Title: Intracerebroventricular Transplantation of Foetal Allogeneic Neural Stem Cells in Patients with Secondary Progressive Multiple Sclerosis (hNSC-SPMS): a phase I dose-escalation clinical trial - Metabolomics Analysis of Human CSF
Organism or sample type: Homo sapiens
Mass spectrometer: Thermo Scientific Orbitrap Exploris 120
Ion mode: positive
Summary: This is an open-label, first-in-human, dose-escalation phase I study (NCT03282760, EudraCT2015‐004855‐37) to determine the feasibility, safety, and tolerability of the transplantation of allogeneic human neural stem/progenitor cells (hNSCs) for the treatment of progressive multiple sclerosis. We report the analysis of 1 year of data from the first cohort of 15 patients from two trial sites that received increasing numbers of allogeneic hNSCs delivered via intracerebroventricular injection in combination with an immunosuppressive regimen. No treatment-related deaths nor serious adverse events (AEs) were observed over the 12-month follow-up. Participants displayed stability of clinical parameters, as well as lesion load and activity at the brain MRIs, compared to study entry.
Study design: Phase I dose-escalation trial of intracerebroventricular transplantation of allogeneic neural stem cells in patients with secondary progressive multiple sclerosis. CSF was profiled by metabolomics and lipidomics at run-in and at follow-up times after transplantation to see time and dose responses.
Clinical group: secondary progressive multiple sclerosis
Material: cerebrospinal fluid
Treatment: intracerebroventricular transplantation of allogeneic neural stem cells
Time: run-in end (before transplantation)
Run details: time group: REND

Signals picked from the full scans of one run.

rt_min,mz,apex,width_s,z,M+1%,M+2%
3.78,890.2340,1.5e5,6,-,-,-
3.78,422.8823,1.3e5,1,-,-,-
3.78,284.9101,1.2e5,1,-,-,-
3.78,79.0291,1.1e5,5,-,-,-
3.78,353.2666,9.5e4,3,-,-,-
3.78,817.2601,8.1e4,2,-,-,-
3.78,293.2087,7.8e4,2,-,-,-
3.78,374.0984,7.0e4,1,-,-,-
3.79,472.9021,7.0e5,2,-,-,-
3.79,707.1700,5.1e5,2,1,44,31
3.79,744.8530,3.9e5,2,-,-,-
3.79,676.8649,3.5e5,2,-,-,-
3.79,872.8313,2.6e5,1,-,-,-
3.79,135.0029,2.2e5,1,-,-,-
3.79,105.0425,1.9e5,2,-,-,-
3.79,810.6013,8.3e4,2,-,-,-
3.79,595.2224,4.6e5,3,-,-,-
3.79,535.1705,2.7e5,2,-,-,-
3.79,118.1227,2.2e5,2,-,-,-
3.79,84.0809,1.8e5,5,-,-,-
3.79,544.1002,1.8e5,2,-,-,-
3.79,84.0445,1.6e5,2,-,-,-
3.79,413.8849,1.5e5,1,-,-,-
3.79,818.2575,1.3e5,1,-,-,-
3.79,597.2203,1.1e5,1,-,-,-
3.79,306.8948,6.3e5,1,-,-,-
3.79,230.1401,6.3e5,1,-,-,-
3.79,946.2004,5.0e5,1,-,-,-
3.79,945.2001,4.3e5,1,-,-,-
3.79,130.1592,3.2e5,1,-,-,-
3.79,116.1435,2.9e5,1,-,-,-
3.79,165.1135,2.6e5,1,-,-,-
3.79,213.1417,2.5e5,2,-,-,-
3.79,145.9796,2.5e5,2,-,-,-
3.79,948.1983,1.9e5,1,-,-,-
3.79,649.1245,1.6e5,3,-,-,-
3.79,158.0964,1.3e5,4,-,-,-
3.80,372.8818,7.5e5,1,-,-,-
3.80,209.9460,6.6e5,2,-,-,-
3.80,156.9902,6.6e5,1,-,-,-
3.80,391.0912,4.7e5,1,-,-,-
3.80,354.9321,2.8e5,5,-,-,-
3.80,168.9195,2.7e5,2,-,-,-
3.80,298.0819,1.6e5,3,-,-,-
3.80,650.1246,1.1e5,2,-,-,-
3.80,94.5456,6.2e5,1,-,-,-
3.80,226.0121,5.8e5,2,-,-,-
3.80,101.5090,5.7e5,2,-,-,-
3.80,428.5797,4.6e5,1,2,61,-
3.80,391.5916,4.2e5,1,2,67,-
3.80,161.9696,4.0e5,2,-,-,-
3.80,94.5469,3.7e5,1,-,-,-
3.80,114.5585,3.7e5,1,-,-,-
3.80,427.5795,3.2e5,1,-,-,-
3.80,83.5359,3.0e5,2,-,-,-
3.80,123.0405,3.0e5,2,-,-,-
3.80,435.0253,3.0e5,2,-,-,-
3.80,543.1005,3.0e5,3,-,-,-
3.80,92.5036,2.8e5,4,-,-,-
3.80,143.9809,2.8e5,3,-,-,-
3.80,314.8498,2.8e5,1,-,-,-
3.80,391.5598,2.3e5,2,-,-,-
3.80,357.8768,2.2e5,1,-,-,-
3.80,450.8247,2.2e5,3,-,-,-
3.80,133.0315,1.6e5,2,-,-,-
3.81,185.9834,7.3e5,2,-,-,-
3.81,132.0352,6.9e5,2,-,-,-
3.81,813.1258,6.7e5,2,1,64,59
3.81,286.8920,6.4e5,1,-,-,-
3.81,167.9864,6.1e5,2,-,-,-
3.81,119.5280,5.8e5,2,-,-,-
3.81,271.9165,5.7e5,2,-,-,-
3.81,327.9184,4.6e5,2,-,-,-
3.81,112.5167,4.5e5,2,-,-,-
3.81,406.5677,4.3e5,2,-,-,-
3.81,118.0294,4.2e5,1,-,-,-
3.81,434.8072,4.1e5,2,2,50,-
3.81,145.9544,4.0e5,2,-,-,-
3.81,420.2899,3.8e5,2,2,85,-
3.81,399.0800,3.8e5,2,2,60,-
3.81,267.6175,3.7e5,1,-,-,-
3.81,421.7714,3.7e5,2,-,-,-
3.81,133.0330,3.6e5,2,-,-,-
3.81,291.8847,3.6e5,2,-,-,-
3.81,307.8999,3.2e5,1,-,-,-
3.81,434.0258,3.1e5,2,-,-,-
3.81,113.5185,3.0e5,2,-,-,-
3.81,429.5778,3.0e5,1,2,65,-
3.81,406.0684,2.9e5,2,-,-,-
3.81,120.5258,2.7e5,4,-,-,-
3.81,304.9165,2.5e5,2,-,-,-
3.81,224.9885,2.3e5,7,-,-,-
3.81,228.0075,2.1e5,4,-,-,-
3.81,427.2979,1.9e5,2,-,-,-
3.81,331.9148,1.5e5,2,-,-,-
3.81,290.9132,1.4e5,2,-,-,-
3.81,160.9709,1.3e5,3,-,-,-
3.81,760.5856,1.3e5,2,-,-,-
3.81,285.8936,7.5e5,4,-,-,-
3.81,158.9861,5.7e5,3,-,-,-
